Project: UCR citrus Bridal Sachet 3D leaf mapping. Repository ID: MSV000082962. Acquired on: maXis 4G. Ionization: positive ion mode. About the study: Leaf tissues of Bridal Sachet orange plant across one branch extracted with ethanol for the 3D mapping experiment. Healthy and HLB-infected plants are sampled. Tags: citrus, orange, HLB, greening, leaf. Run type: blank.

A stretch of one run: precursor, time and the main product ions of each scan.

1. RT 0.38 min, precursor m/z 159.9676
peak_mz:88.927 relInt:12, peak_mz:106.937 relInt:9, peak_mz:113.960 relInt:10, peak_mz:118.943 relInt:4, peak_mz:128.927 relInt:8, peak_mz:133.986 relInt:20, peak_mz:136.949 relInt:6, peak_mz:141.956 relInt:30, peak_mz:159.969 relInt:100

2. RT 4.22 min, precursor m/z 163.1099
peak_mz:107.046 relInt:22, peak_mz:108.049 relInt:5, peak_mz:112.023 relInt:14, peak_mz:134.011 relInt:3, peak_mz:135.077 relInt:15, peak_mz:136.075 relInt:5, peak_mz:145.012 relInt:6, peak_mz:146.989 relInt:9, peak_mz:156.957 relInt:4, peak_mz:163.109 relInt:100

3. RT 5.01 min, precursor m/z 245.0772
peak_mz:198.003 relInt:100, peak_mz:215.068 relInt:54, peak_mz:215.875 relInt:43, peak_mz:216.246 relInt:30, peak_mz:226.187 relInt:89

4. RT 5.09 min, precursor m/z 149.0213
peak_mz:121.024 relInt:31, peak_mz:149.020 relInt:100

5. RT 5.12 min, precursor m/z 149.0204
peak_mz:121.021 relInt:16, peak_mz:149.021 relInt:100

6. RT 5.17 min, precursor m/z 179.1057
peak_mz:91.052 relInt:7, peak_mz:105.033 relInt:6, peak_mz:126.003 relInt:6, peak_mz:126.019 relInt:7, peak_mz:128.040 relInt:7, peak_mz:149.022 relInt:29, peak_mz:150.027 relInt:12, peak_mz:150.058 relInt:12, peak_mz:158.039 relInt:10, peak_mz:179.104 relInt:100

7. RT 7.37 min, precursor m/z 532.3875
peak_mz:121.061 relInt:9, peak_mz:133.086 relInt:8, peak_mz:190.938 relInt:6, peak_mz:235.141 relInt:6, peak_mz:277.226 relInt:11, peak_mz:403.244 relInt:9, peak_mz:515.301 relInt:10, peak_mz:515.367 relInt:30, peak_mz:516.366 relInt:16, peak_mz:532.390 relInt:100

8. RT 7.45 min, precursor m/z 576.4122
peak_mz:89.056 relInt:10, peak_mz:115.040 relInt:6, peak_mz:133.082 relInt:11, peak_mz:159.122 relInt:4, peak_mz:165.091 relInt:4, peak_mz:254.142 relInt:3, peak_mz:277.215 relInt:7, peak_mz:559.387 relInt:22, peak_mz:560.383 relInt:12, peak_mz:576.415 relInt:100

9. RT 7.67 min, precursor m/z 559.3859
peak_mz:87.038 relInt:28, peak_mz:89.054 relInt:72, peak_mz:133.083 relInt:50, peak_mz:165.092 relInt:15, peak_mz:177.110 relInt:17, peak_mz:209.118 relInt:16, peak_mz:233.191 relInt:22, peak_mz:277.215 relInt:50, peak_mz:321.245 relInt:26, peak_mz:559.392 relInt:100

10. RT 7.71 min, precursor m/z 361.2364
peak_mz:246.122 relInt:5, peak_mz:251.080 relInt:7, peak_mz:337.075 relInt:7, peak_mz:361.238 relInt:100

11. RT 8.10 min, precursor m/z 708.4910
peak_mz:89.053 relInt:10, peak_mz:121.060 relInt:8, peak_mz:133.085 relInt:21, peak_mz:149.097 relInt:6, peak_mz:177.106 relInt:12, peak_mz:233.191 relInt:22, peak_mz:277.216 relInt:22, peak_mz:691.470 relInt:18, peak_mz:692.467 relInt:6, peak_mz:708.497 relInt:100

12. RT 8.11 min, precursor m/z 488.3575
peak_mz:89.056 relInt:49, peak_mz:121.061 relInt:15, peak_mz:133.086 relInt:22, peak_mz:147.080 relInt:13, peak_mz:177.112 relInt:15, peak_mz:233.187 relInt:44, peak_mz:277.209 relInt:21, peak_mz:359.211 relInt:36, peak_mz:471.334 relInt:100, peak_mz:472.329 relInt:39

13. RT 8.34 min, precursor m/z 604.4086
peak_mz:133.082 relInt:25, peak_mz:166.082 relInt:9, peak_mz:178.109 relInt:9, peak_mz:221.141 relInt:20, peak_mz:235.126 relInt:9, peak_mz:277.219 relInt:39, peak_mz:321.246 relInt:21, peak_mz:492.294 relInt:12, peak_mz:510.809 relInt:10, peak_mz:604.408 relInt:100

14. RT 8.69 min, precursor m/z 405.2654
peak_mz:89.057 relInt:3, peak_mz:198.943 relInt:2, peak_mz:224.974 relInt:3, peak_mz:293.134 relInt:6, peak_mz:320.173 relInt:4, peak_mz:352.941 relInt:2, peak_mz:399.036 relInt:2, peak_mz:403.237 relInt:4, peak_mz:405.262 relInt:100

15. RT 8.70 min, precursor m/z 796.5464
peak_mz:89.056 relInt:24, peak_mz:125.096 relInt:9, peak_mz:133.081 relInt:25, peak_mz:207.130 relInt:8, peak_mz:233.189 relInt:17, peak_mz:277.216 relInt:28, peak_mz:729.406 relInt:8, peak_mz:779.522 relInt:31, peak_mz:780.527 relInt:14, peak_mz:796.551 relInt:100

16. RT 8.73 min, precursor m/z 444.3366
peak_mz:89.059 relInt:22, peak_mz:121.058 relInt:20, peak_mz:165.095 relInt:19, peak_mz:166.095 relInt:15, peak_mz:277.217 relInt:26, peak_mz:315.185 relInt:22, peak_mz:427.304 relInt:100, peak_mz:428.297 relInt:20, peak_mz:442.304 relInt:17, peak_mz:444.337 relInt:92

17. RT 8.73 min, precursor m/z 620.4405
peak_mz:89.055 relInt:15, peak_mz:121.065 relInt:5, peak_mz:133.083 relInt:5, peak_mz:147.079 relInt:6, peak_mz:165.086 relInt:4, peak_mz:233.189 relInt:15, peak_mz:277.218 relInt:11, peak_mz:603.412 relInt:15, peak_mz:603.470 relInt:4, peak_mz:620.443 relInt:100

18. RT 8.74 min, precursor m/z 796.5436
peak_mz:89.056 relInt:30, peak_mz:121.061 relInt:12, peak_mz:122.077 relInt:10, peak_mz:133.083 relInt:27, peak_mz:134.086 relInt:9, peak_mz:167.095 relInt:9, peak_mz:183.098 relInt:10, peak_mz:233.189 relInt:31, peak_mz:277.216 relInt:42, peak_mz:796.549 relInt:100

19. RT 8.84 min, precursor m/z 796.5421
peak_mz:89.057 relInt:7, peak_mz:121.061 relInt:6, peak_mz:131.067 relInt:4, peak_mz:133.084 relInt:3, peak_mz:149.097 relInt:3, peak_mz:233.190 relInt:6, peak_mz:277.214 relInt:5, peak_mz:779.521 relInt:12, peak_mz:780.522 relInt:4, peak_mz:796.549 relInt:100

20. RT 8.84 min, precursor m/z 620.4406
peak_mz:89.057 relInt:7, peak_mz:121.062 relInt:7, peak_mz:133.085 relInt:6, peak_mz:165.090 relInt:4, peak_mz:177.115 relInt:4, peak_mz:233.191 relInt:12, peak_mz:277.215 relInt:9, peak_mz:603.373 relInt:4, peak_mz:603.417 relInt:14, peak_mz:620.443 relInt:100

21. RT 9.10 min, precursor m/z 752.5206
peak_mz:89.056 relInt:12, peak_mz:107.074 relInt:6, peak_mz:133.084 relInt:19, peak_mz:165.091 relInt:15, peak_mz:175.094 relInt:7, peak_mz:177.118 relInt:11, peak_mz:233.196 relInt:18, peak_mz:277.215 relInt:8, peak_mz:735.495 relInt:7, peak_mz:752.521 relInt:100

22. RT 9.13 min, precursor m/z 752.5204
peak_mz:89.057 relInt:8, peak_mz:133.087 relInt:18, peak_mz:177.111 relInt:12, peak_mz:233.188 relInt:20, peak_mz:277.217 relInt:20, peak_mz:278.230 relInt:6, peak_mz:523.266 relInt:5, peak_mz:664.468 relInt:6, peak_mz:735.484 relInt:7, peak_mz:752.521 relInt:100

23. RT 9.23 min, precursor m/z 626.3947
peak_mz:166.094 relInt:3, peak_mz:171.055 relInt:3, peak_mz:199.095 relInt:3, peak_mz:201.073 relInt:4, peak_mz:293.056 relInt:4, peak_mz:375.195 relInt:11, peak_mz:399.020 relInt:4, peak_mz:622.266 relInt:3, peak_mz:623.458 relInt:4, peak_mz:626.395 relInt:100

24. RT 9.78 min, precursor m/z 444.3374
peak_mz:121.058 relInt:10, peak_mz:133.076 relInt:10, peak_mz:165.091 relInt:23, peak_mz:177.112 relInt:14, peak_mz:233.193 relInt:9, peak_mz:278.235 relInt:8, peak_mz:315.181 relInt:31, peak_mz:427.305 relInt:100, peak_mz:428.313 relInt:14, peak_mz:444.331 relInt:40

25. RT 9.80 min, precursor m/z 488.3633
peak_mz:89.056 relInt:26, peak_mz:121.061 relInt:22, peak_mz:133.083 relInt:17, peak_mz:165.088 relInt:19, peak_mz:233.191 relInt:14, peak_mz:277.223 relInt:17, peak_mz:359.208 relInt:17, peak_mz:471.336 relInt:48, peak_mz:472.355 relInt:12, peak_mz:488.362 relInt:100

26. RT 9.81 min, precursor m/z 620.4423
peak_mz:89.055 relInt:6, peak_mz:133.086 relInt:7, peak_mz:165.092 relInt:5, peak_mz:177.112 relInt:8, peak_mz:209.118 relInt:4, peak_mz:233.190 relInt:6, peak_mz:277.219 relInt:11, peak_mz:603.418 relInt:21, peak_mz:604.420 relInt:5, peak_mz:620.442 relInt:100

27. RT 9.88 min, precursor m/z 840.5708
peak_mz:87.040 relInt:18, peak_mz:89.058 relInt:20, peak_mz:121.063 relInt:19, peak_mz:133.083 relInt:16, peak_mz:147.077 relInt:15, peak_mz:177.113 relInt:32, peak_mz:233.185 relInt:37, peak_mz:277.202 relInt:27, peak_mz:823.530 relInt:16, peak_mz:840.565 relInt:100

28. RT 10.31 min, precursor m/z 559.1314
peak_mz:224.067 relInt:7, peak_mz:225.039 relInt:8, peak_mz:227.042 relInt:15, peak_mz:300.066 relInt:9, peak_mz:357.067 relInt:15, peak_mz:371.103 relInt:7, peak_mz:373.102 relInt:13, peak_mz:374.088 relInt:7, peak_mz:375.089 relInt:7, peak_mz:559.131 relInt:100

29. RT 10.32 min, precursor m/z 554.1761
peak_mz:223.060 relInt:61, peak_mz:224.059 relInt:27, peak_mz:225.035 relInt:32, peak_mz:281.053 relInt:26, peak_mz:297.083 relInt:25, peak_mz:299.068 relInt:56, peak_mz:355.066 relInt:61, peak_mz:371.102 relInt:100, peak_mz:373.100 relInt:20, peak_mz:551.314 relInt:25

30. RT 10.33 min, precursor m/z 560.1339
peak_mz:89.062 relInt:13, peak_mz:121.064 relInt:15, peak_mz:133.079 relInt:15, peak_mz:149.090 relInt:16, peak_mz:165.089 relInt:14, peak_mz:177.110 relInt:14, peak_mz:233.193 relInt:17, peak_mz:277.219 relInt:31, peak_mz:375.092 relInt:23, peak_mz:560.132 relInt:100

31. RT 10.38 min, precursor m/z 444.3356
peak_mz:121.061 relInt:50, peak_mz:158.973 relInt:7, peak_mz:160.101 relInt:8, peak_mz:177.123 relInt:12, peak_mz:215.091 relInt:9, peak_mz:233.195 relInt:20, peak_mz:315.184 relInt:69, peak_mz:427.310 relInt:100, peak_mz:428.311 relInt:31, peak_mz:444.340 relInt:58

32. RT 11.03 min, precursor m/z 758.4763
peak_mz:133.084 relInt:4, peak_mz:199.095 relInt:5, peak_mz:246.112 relInt:6, peak_mz:331.170 relInt:5, peak_mz:347.172 relInt:5, peak_mz:686.379 relInt:5, peak_mz:737.498 relInt:6, peak_mz:754.523 relInt:9, peak_mz:755.534 relInt:11, peak_mz:758.473 relInt:100

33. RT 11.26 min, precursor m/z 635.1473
peak_mz:227.040 relInt:6, peak_mz:374.103 relInt:7, peak_mz:633.151 relInt:100, peak_mz:635.146 relInt:36

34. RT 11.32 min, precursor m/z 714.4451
peak_mz:199.092 relInt:5, peak_mz:215.089 relInt:4, peak_mz:216.096 relInt:6, peak_mz:271.151 relInt:4, peak_mz:287.153 relInt:3, peak_mz:303.143 relInt:4, peak_mz:463.251 relInt:6, peak_mz:479.241 relInt:5, peak_mz:710.504 relInt:5, peak_mz:714.447 relInt:100

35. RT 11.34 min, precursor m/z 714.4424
peak_mz:185.149 relInt:3, peak_mz:199.094 relInt:7, peak_mz:276.117 relInt:3, peak_mz:287.151 relInt:3, peak_mz:375.198 relInt:3, peak_mz:435.219 relInt:3, peak_mz:463.258 relInt:5, peak_mz:641.353 relInt:4, peak_mz:711.502 relInt:5, peak_mz:714.446 relInt:100

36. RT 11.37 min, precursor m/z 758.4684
peak_mz:177.111 relInt:4, peak_mz:199.098 relInt:5, peak_mz:243.118 relInt:4, peak_mz:323.247 relInt:4, peak_mz:331.173 relInt:4, peak_mz:435.221 relInt:5, peak_mz:737.502 relInt:5, peak_mz:754.512 relInt:7, peak_mz:755.529 relInt:6, peak_mz:758.472 relInt:100

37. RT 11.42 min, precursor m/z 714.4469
peak_mz:155.064 relInt:3, peak_mz:171.063 relInt:4, peak_mz:199.088 relInt:5, peak_mz:227.125 relInt:4, peak_mz:229.113 relInt:6, peak_mz:287.146 relInt:5, peak_mz:288.149 relInt:4, peak_mz:303.149 relInt:4, peak_mz:479.252 relInt:5, peak_mz:714.448 relInt:100

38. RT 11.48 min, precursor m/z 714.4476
peak_mz:155.064 relInt:3, peak_mz:171.058 relInt:4, peak_mz:199.091 relInt:2, peak_mz:287.145 relInt:5, peak_mz:331.170 relInt:4, peak_mz:507.281 relInt:3, peak_mz:641.350 relInt:5, peak_mz:710.487 relInt:3, peak_mz:711.490 relInt:3, peak_mz:714.446 relInt:100

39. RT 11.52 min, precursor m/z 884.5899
peak_mz:89.056 relInt:26, peak_mz:132.074 relInt:5, peak_mz:133.082 relInt:6, peak_mz:233.188 relInt:27, peak_mz:277.214 relInt:28, peak_mz:321.216 relInt:5, peak_mz:670.411 relInt:9, peak_mz:713.458 relInt:14, peak_mz:845.029 relInt:6, peak_mz:884.593 relInt:100

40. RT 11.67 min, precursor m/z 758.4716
peak_mz:121.064 relInt:3, peak_mz:171.053 relInt:4, peak_mz:227.130 relInt:4, peak_mz:243.119 relInt:11, peak_mz:262.098 relInt:3, peak_mz:331.180 relInt:5, peak_mz:685.376 relInt:5, peak_mz:754.518 relInt:8, peak_mz:755.536 relInt:4, peak_mz:758.470 relInt:100

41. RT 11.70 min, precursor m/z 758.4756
peak_mz:127.034 relInt:3, peak_mz:234.191 relInt:4, peak_mz:287.146 relInt:3, peak_mz:347.168 relInt:4, peak_mz:419.228 relInt:3, peak_mz:685.365 relInt:3, peak_mz:737.503 relInt:4, peak_mz:754.524 relInt:10, peak_mz:755.527 relInt:6, peak_mz:758.475 relInt:100

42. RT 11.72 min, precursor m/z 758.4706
peak_mz:171.061 relInt:3, peak_mz:199.089 relInt:6, peak_mz:257.133 relInt:3, peak_mz:287.130 relInt:3, peak_mz:523.263 relInt:3, peak_mz:685.382 relInt:3, peak_mz:754.518 relInt:6, peak_mz:755.047 relInt:3, peak_mz:755.527 relInt:4, peak_mz:758.471 relInt:100

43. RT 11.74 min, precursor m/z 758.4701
peak_mz:199.095 relInt:4, peak_mz:200.104 relInt:3, peak_mz:244.038 relInt:3, peak_mz:479.249 relInt:3, peak_mz:507.281 relInt:2, peak_mz:523.274 relInt:5, peak_mz:685.391 relInt:3, peak_mz:754.514 relInt:9, peak_mz:755.482 relInt:3, peak_mz:758.472 relInt:100

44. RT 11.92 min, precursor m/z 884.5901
peak_mz:89.058 relInt:21, peak_mz:121.062 relInt:17, peak_mz:133.083 relInt:26, peak_mz:147.075 relInt:22, peak_mz:233.192 relInt:20, peak_mz:277.221 relInt:20, peak_mz:713.441 relInt:32, peak_mz:714.441 relInt:30, peak_mz:882.616 relInt:27, peak_mz:884.598 relInt:100

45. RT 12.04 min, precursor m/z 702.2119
peak_mz:223.061 relInt:36, peak_mz:225.042 relInt:34, peak_mz:299.060 relInt:58, peak_mz:355.068 relInt:75, peak_mz:359.023 relInt:42, peak_mz:371.100 relInt:100, peak_mz:372.094 relInt:36, peak_mz:429.087 relInt:37, peak_mz:445.120 relInt:55, peak_mz:446.115 relInt:33

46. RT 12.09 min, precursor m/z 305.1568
peak_mz:184.895 relInt:11, peak_mz:185.884 relInt:8, peak_mz:212.257 relInt:5, peak_mz:305.156 relInt:100

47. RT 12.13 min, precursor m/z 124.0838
peak_mz:123.082 relInt:9, peak_mz:123.965 relInt:11, peak_mz:124.084 relInt:100

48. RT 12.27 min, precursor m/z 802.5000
peak_mz:177.113 relInt:4, peak_mz:257.133 relInt:3, peak_mz:271.153 relInt:5, peak_mz:303.148 relInt:4, peak_mz:479.241 relInt:4, peak_mz:669.398 relInt:7, peak_mz:798.548 relInt:15, peak_mz:799.536 relInt:4, peak_mz:799.638 relInt:3, peak_mz:802.499 relInt:100

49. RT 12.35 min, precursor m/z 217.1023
peak_mz:90.972 relInt:11, peak_mz:147.956 relInt:7, peak_mz:217.103 relInt:100

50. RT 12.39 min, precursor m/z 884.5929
peak_mz:87.039 relInt:12, peak_mz:89.052 relInt:24, peak_mz:121.060 relInt:21, peak_mz:177.111 relInt:13, peak_mz:233.189 relInt:34, peak_mz:277.216 relInt:31, peak_mz:713.444 relInt:54, peak_mz:714.449 relInt:14, peak_mz:867.568 relInt:15, peak_mz:884.596 relInt:100

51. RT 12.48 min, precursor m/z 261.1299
peak_mz:184.888 relInt:8, peak_mz:239.876 relInt:13, peak_mz:261.130 relInt:100

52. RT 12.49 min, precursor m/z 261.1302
peak_mz:90.976 relInt:17, peak_mz:261.127 relInt:100

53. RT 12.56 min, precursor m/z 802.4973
peak_mz:171.063 relInt:4, peak_mz:287.151 relInt:5, peak_mz:375.202 relInt:6, peak_mz:391.188 relInt:5, peak_mz:463.244 relInt:5, peak_mz:568.294 relInt:4, peak_mz:729.412 relInt:11, peak_mz:798.547 relInt:12, peak_mz:799.549 relInt:6, peak_mz:802.498 relInt:100

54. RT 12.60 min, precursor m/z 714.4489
peak_mz:199.091 relInt:5, peak_mz:232.090 relInt:3, peak_mz:234.190 relInt:3, peak_mz:262.105 relInt:2, peak_mz:375.194 relInt:3, peak_mz:391.193 relInt:5, peak_mz:463.247 relInt:5, peak_mz:479.243 relInt:2, peak_mz:711.497 relInt:3, peak_mz:714.445 relInt:100

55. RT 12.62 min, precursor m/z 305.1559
peak_mz:135.076 relInt:5, peak_mz:303.144 relInt:27, peak_mz:305.156 relInt:100

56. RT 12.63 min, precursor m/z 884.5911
peak_mz:89.055 relInt:29, peak_mz:133.080 relInt:7, peak_mz:177.115 relInt:16, peak_mz:233.192 relInt:20, peak_mz:277.213 relInt:15, peak_mz:713.448 relInt:36, peak_mz:714.444 relInt:20, peak_mz:867.586 relInt:9, peak_mz:868.574 relInt:7, peak_mz:884.593 relInt:100

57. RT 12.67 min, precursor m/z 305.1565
peak_mz:133.084 relInt:7, peak_mz:303.136 relInt:23, peak_mz:305.158 relInt:100

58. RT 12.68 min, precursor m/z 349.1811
peak_mz:151.082 relInt:6, peak_mz:183.868 relInt:6, peak_mz:347.156 relInt:11, peak_mz:349.180 relInt:100

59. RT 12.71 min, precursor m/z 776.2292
peak_mz:223.063 relInt:31, peak_mz:225.042 relInt:47, peak_mz:285.009 relInt:48, peak_mz:299.060 relInt:83, peak_mz:355.068 relInt:82, peak_mz:356.069 relInt:30, peak_mz:359.027 relInt:31, peak_mz:371.100 relInt:100, peak_mz:372.100 relInt:29, peak_mz:445.120 relInt:37

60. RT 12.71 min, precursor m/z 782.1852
peak_mz:225.062 relInt:19, peak_mz:299.067 relInt:28, peak_mz:355.070 relInt:28, peak_mz:357.069 relInt:44, peak_mz:359.027 relInt:25, peak_mz:361.025 relInt:19, peak_mz:372.101 relInt:23, peak_mz:373.094 relInt:36, peak_mz:447.115 relInt:32, peak_mz:782.187 relInt:100

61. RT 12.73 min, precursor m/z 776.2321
peak_mz:223.062 relInt:52, peak_mz:225.041 relInt:59, peak_mz:285.005 relInt:34, peak_mz:299.058 relInt:66, peak_mz:355.069 relInt:67, peak_mz:357.072 relInt:35, peak_mz:371.098 relInt:100, peak_mz:446.122 relInt:26, peak_mz:773.435 relInt:88, peak_mz:774.448 relInt:54

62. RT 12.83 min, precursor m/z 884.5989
peak_mz:89.056 relInt:21, peak_mz:133.083 relInt:42, peak_mz:233.192 relInt:41, peak_mz:234.197 relInt:16, peak_mz:243.117 relInt:15, peak_mz:277.213 relInt:19, peak_mz:713.443 relInt:73, peak_mz:714.443 relInt:33, peak_mz:715.440 relInt:14, peak_mz:884.596 relInt:100

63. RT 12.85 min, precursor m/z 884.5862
peak_mz:89.054 relInt:17, peak_mz:133.084 relInt:16, peak_mz:209.115 relInt:12, peak_mz:233.191 relInt:40, peak_mz:277.217 relInt:15, peak_mz:713.446 relInt:68, peak_mz:714.451 relInt:42, peak_mz:757.483 relInt:19, peak_mz:867.575 relInt:17, peak_mz:884.588 relInt:100

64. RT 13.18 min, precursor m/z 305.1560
peak_mz:80.944 relInt:6, peak_mz:105.939 relInt:4, peak_mz:163.904 relInt:6, peak_mz:212.234 relInt:4, peak_mz:262.063 relInt:5, peak_mz:303.139 relInt:11, peak_mz:305.155 relInt:100

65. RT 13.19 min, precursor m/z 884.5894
peak_mz:89.055 relInt:23, peak_mz:233.191 relInt:20, peak_mz:234.197 relInt:10, peak_mz:277.216 relInt:22, peak_mz:713.440 relInt:100, peak_mz:714.443 relInt:42, peak_mz:715.450 relInt:16, peak_mz:716.452 relInt:10, peak_mz:867.568 relInt:24, peak_mz:884.596 relInt:93

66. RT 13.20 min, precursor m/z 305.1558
peak_mz:80.943 relInt:13, peak_mz:164.906 relInt:6, peak_mz:213.234 relInt:10, peak_mz:288.071 relInt:5, peak_mz:305.154 relInt:100

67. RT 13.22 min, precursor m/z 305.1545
peak_mz:212.234 relInt:4, peak_mz:303.140 relInt:11, peak_mz:305.155 relInt:100

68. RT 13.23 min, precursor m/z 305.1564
peak_mz:231.083 relInt:10, peak_mz:262.960 relInt:4, peak_mz:305.155 relInt:100

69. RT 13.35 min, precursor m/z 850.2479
peak_mz:223.059 relInt:41, peak_mz:225.041 relInt:54, peak_mz:285.009 relInt:63, peak_mz:299.060 relInt:85, peak_mz:355.068 relInt:100, peak_mz:356.066 relInt:40, peak_mz:359.025 relInt:45, peak_mz:371.100 relInt:91, peak_mz:372.097 relInt:47, peak_mz:846.516 relInt:60

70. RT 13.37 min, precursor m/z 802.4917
peak_mz:90.057 relInt:5, peak_mz:144.044 relInt:4, peak_mz:301.172 relInt:4, peak_mz:315.189 relInt:4, peak_mz:669.418 relInt:5, peak_mz:670.422 relInt:4, peak_mz:729.405 relInt:8, peak_mz:798.556 relInt:7, peak_mz:799.539 relInt:5, peak_mz:802.498 relInt:100

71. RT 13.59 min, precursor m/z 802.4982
peak_mz:199.092 relInt:4, peak_mz:229.102 relInt:4, peak_mz:246.106 relInt:4, peak_mz:287.143 relInt:5, peak_mz:463.251 relInt:4, peak_mz:479.243 relInt:5, peak_mz:729.397 relInt:4, peak_mz:798.545 relInt:8, peak_mz:799.553 relInt:6, peak_mz:802.502 relInt:100

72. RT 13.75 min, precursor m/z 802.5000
peak_mz:303.140 relInt:5, peak_mz:331.171 relInt:4, peak_mz:375.200 relInt:5, peak_mz:435.206 relInt:4, peak_mz:463.244 relInt:7, peak_mz:669.409 relInt:3, peak_mz:729.414 relInt:5, peak_mz:798.545 relInt:7, peak_mz:799.546 relInt:6, peak_mz:802.501 relInt:100

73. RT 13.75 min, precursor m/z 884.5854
peak_mz:89.055 relInt:57, peak_mz:133.082 relInt:35, peak_mz:233.190 relInt:30, peak_mz:277.211 relInt:41, peak_mz:278.217 relInt:21, peak_mz:537.365 relInt:21, peak_mz:713.438 relInt:78, peak_mz:714.458 relInt:17, peak_mz:757.476 relInt:17, peak_mz:884.586 relInt:100

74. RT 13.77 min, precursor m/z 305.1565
peak_mz:147.092 relInt:4, peak_mz:148.075 relInt:8, peak_mz:235.906 relInt:4, peak_mz:238.932 relInt:3, peak_mz:303.108 relInt:5, peak_mz:303.143 relInt:4, peak_mz:305.156 relInt:100

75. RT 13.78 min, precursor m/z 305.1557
peak_mz:212.237 relInt:16, peak_mz:231.087 relInt:5, peak_mz:303.135 relInt:12, peak_mz:305.155 relInt:100

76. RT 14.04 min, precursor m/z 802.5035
peak_mz:199.096 relInt:3, peak_mz:259.114 relInt:5, peak_mz:287.141 relInt:4, peak_mz:375.198 relInt:4, peak_mz:463.245 relInt:3, peak_mz:567.307 relInt:4, peak_mz:669.421 relInt:8, peak_mz:729.404 relInt:3, peak_mz:798.541 relInt:8, peak_mz:802.497 relInt:100

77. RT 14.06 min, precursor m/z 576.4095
peak_mz:89.055 relInt:9, peak_mz:121.061 relInt:7, peak_mz:133.083 relInt:11, peak_mz:165.089 relInt:5, peak_mz:233.189 relInt:14, peak_mz:277.215 relInt:12, peak_mz:447.257 relInt:4, peak_mz:559.385 relInt:29, peak_mz:560.386 relInt:6, peak_mz:576.410 relInt:100

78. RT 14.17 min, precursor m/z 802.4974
peak_mz:199.094 relInt:3, peak_mz:215.084 relInt:3, peak_mz:287.146 relInt:4, peak_mz:375.202 relInt:3, peak_mz:391.196 relInt:4, peak_mz:463.251 relInt:4, peak_mz:551.294 relInt:5, peak_mz:669.416 relInt:5, peak_mz:798.538 relInt:6, peak_mz:802.499 relInt:100

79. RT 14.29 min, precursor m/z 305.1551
peak_mz:212.233 relInt:5, peak_mz:303.139 relInt:14, peak_mz:305.158 relInt:100

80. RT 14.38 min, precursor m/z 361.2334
peak_mz:90.972 relInt:17, peak_mz:131.012 relInt:4, peak_mz:158.958 relInt:8, peak_mz:159.965 relInt:7, peak_mz:195.969 relInt:3, peak_mz:226.954 relInt:13, peak_mz:294.951 relInt:3, peak_mz:359.218 relInt:4, peak_mz:361.239 relInt:100

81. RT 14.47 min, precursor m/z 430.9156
peak_mz:90.970 relInt:25, peak_mz:133.080 relInt:28, peak_mz:158.959 relInt:32, peak_mz:184.889 relInt:22, peak_mz:226.946 relInt:100, peak_mz:294.944 relInt:20, peak_mz:316.171 relInt:30, peak_mz:361.228 relInt:23, peak_mz:415.239 relInt:27, peak_mz:428.314 relInt:22

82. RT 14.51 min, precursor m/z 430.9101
peak_mz:90.973 relInt:29, peak_mz:133.082 relInt:14, peak_mz:158.962 relInt:38, peak_mz:226.950 relInt:100, peak_mz:316.174 relInt:9, peak_mz:361.234 relInt:11, peak_mz:415.253 relInt:50, peak_mz:416.268 relInt:14, peak_mz:417.278 relInt:10, peak_mz:428.229 relInt:23

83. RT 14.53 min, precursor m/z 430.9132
peak_mz:90.972 relInt:29, peak_mz:133.082 relInt:10, peak_mz:158.960 relInt:26, peak_mz:184.898 relInt:10, peak_mz:226.919 relInt:11, peak_mz:226.950 relInt:100, peak_mz:226.987 relInt:17, peak_mz:415.253 relInt:47, peak_mz:416.253 relInt:15, peak_mz:428.224 relInt:41

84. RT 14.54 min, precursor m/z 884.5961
peak_mz:89.056 relInt:22, peak_mz:133.081 relInt:22, peak_mz:177.107 relInt:8, peak_mz:226.951 relInt:13, peak_mz:233.191 relInt:21, peak_mz:277.212 relInt:14, peak_mz:616.818 relInt:6, peak_mz:867.556 relInt:5, peak_mz:868.570 relInt:5, peak_mz:884.588 relInt:100

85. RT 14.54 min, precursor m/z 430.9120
peak_mz:90.973 relInt:17, peak_mz:133.081 relInt:11, peak_mz:158.963 relInt:13, peak_mz:226.950 relInt:100, peak_mz:227.959 relInt:6, peak_mz:361.236 relInt:9, peak_mz:415.256 relInt:31, peak_mz:423.268 relInt:6, peak_mz:428.223 relInt:18, peak_mz:428.350 relInt:14

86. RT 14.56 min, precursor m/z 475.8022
peak_mz:177.109 relInt:61, peak_mz:408.752 relInt:46, peak_mz:409.248 relInt:40, peak_mz:411.230 relInt:97, peak_mz:459.281 relInt:44, peak_mz:464.813 relInt:42, peak_mz:465.319 relInt:27, peak_mz:467.292 relInt:90, peak_mz:467.794 relInt:45, peak_mz:475.800 relInt:100

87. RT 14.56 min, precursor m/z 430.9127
peak_mz:90.973 relInt:34, peak_mz:91.977 relInt:8, peak_mz:113.137 relInt:7, peak_mz:158.961 relInt:28, peak_mz:226.951 relInt:100, peak_mz:362.192 relInt:9, peak_mz:415.246 relInt:17, peak_mz:428.226 relInt:19, peak_mz:428.314 relInt:11, peak_mz:428.722 relInt:7

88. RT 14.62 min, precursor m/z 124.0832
peak_mz:123.088 relInt:5, peak_mz:123.957 relInt:8, peak_mz:124.083 relInt:100

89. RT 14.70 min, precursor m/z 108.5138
peak_mz:77.994 relInt:13, peak_mz:81.932 relInt:5, peak_mz:87.001 relInt:79, peak_mz:90.943 relInt:10, peak_mz:95.970 relInt:12, peak_mz:96.004 relInt:100, peak_mz:97.951 relInt:7, peak_mz:99.942 relInt:11, peak_mz:104.015 relInt:11

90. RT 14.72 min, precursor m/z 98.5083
peak_mz:82.991 relInt:13, peak_mz:87.000 relInt:98, peak_mz:95.008 relInt:27, peak_mz:96.004 relInt:100, peak_mz:96.058 relInt:7, peak_mz:97.006 relInt:18

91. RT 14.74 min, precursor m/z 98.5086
peak_mz:77.995 relInt:18, peak_mz:81.956 relInt:6, peak_mz:87.000 relInt:100, peak_mz:89.996 relInt:6, peak_mz:92.944 relInt:5, peak_mz:96.007 relInt:43, peak_mz:97.004 relInt:18

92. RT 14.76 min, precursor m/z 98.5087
peak_mz:77.993 relInt:11, peak_mz:85.020 relInt:16, peak_mz:87.000 relInt:100, peak_mz:88.000 relInt:9, peak_mz:89.945 relInt:18, peak_mz:90.944 relInt:10, peak_mz:95.009 relInt:14, peak_mz:96.007 relInt:70

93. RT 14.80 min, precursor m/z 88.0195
peak_mz:86.999 relInt:100

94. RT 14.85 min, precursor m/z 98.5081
peak_mz:77.996 relInt:9, peak_mz:86.930 relInt:5, peak_mz:87.000 relInt:62, peak_mz:87.095 relInt:4, peak_mz:95.010 relInt:6, peak_mz:96.005 relInt:100

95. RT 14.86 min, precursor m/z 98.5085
peak_mz:77.992 relInt:15, peak_mz:86.005 relInt:6, peak_mz:87.000 relInt:100, peak_mz:87.103 relInt:4, peak_mz:88.002 relInt:6, peak_mz:90.943 relInt:5, peak_mz:94.898 relInt:8, peak_mz:96.006 relInt:88

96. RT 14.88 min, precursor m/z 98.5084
peak_mz:77.993 relInt:14, peak_mz:86.002 relInt:6, peak_mz:87.000 relInt:100, peak_mz:88.115 relInt:5, peak_mz:88.947 relInt:5, peak_mz:89.009 relInt:5, peak_mz:95.010 relInt:6, peak_mz:96.005 relInt:98, peak_mz:97.006 relInt:7

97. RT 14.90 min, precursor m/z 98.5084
peak_mz:77.994 relInt:10, peak_mz:87.000 relInt:100, peak_mz:90.944 relInt:9, peak_mz:95.007 relInt:7, peak_mz:96.006 relInt:61

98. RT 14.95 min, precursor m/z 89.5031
peak_mz:77.995 relInt:10, peak_mz:86.007 relInt:17, peak_mz:87.000 relInt:100
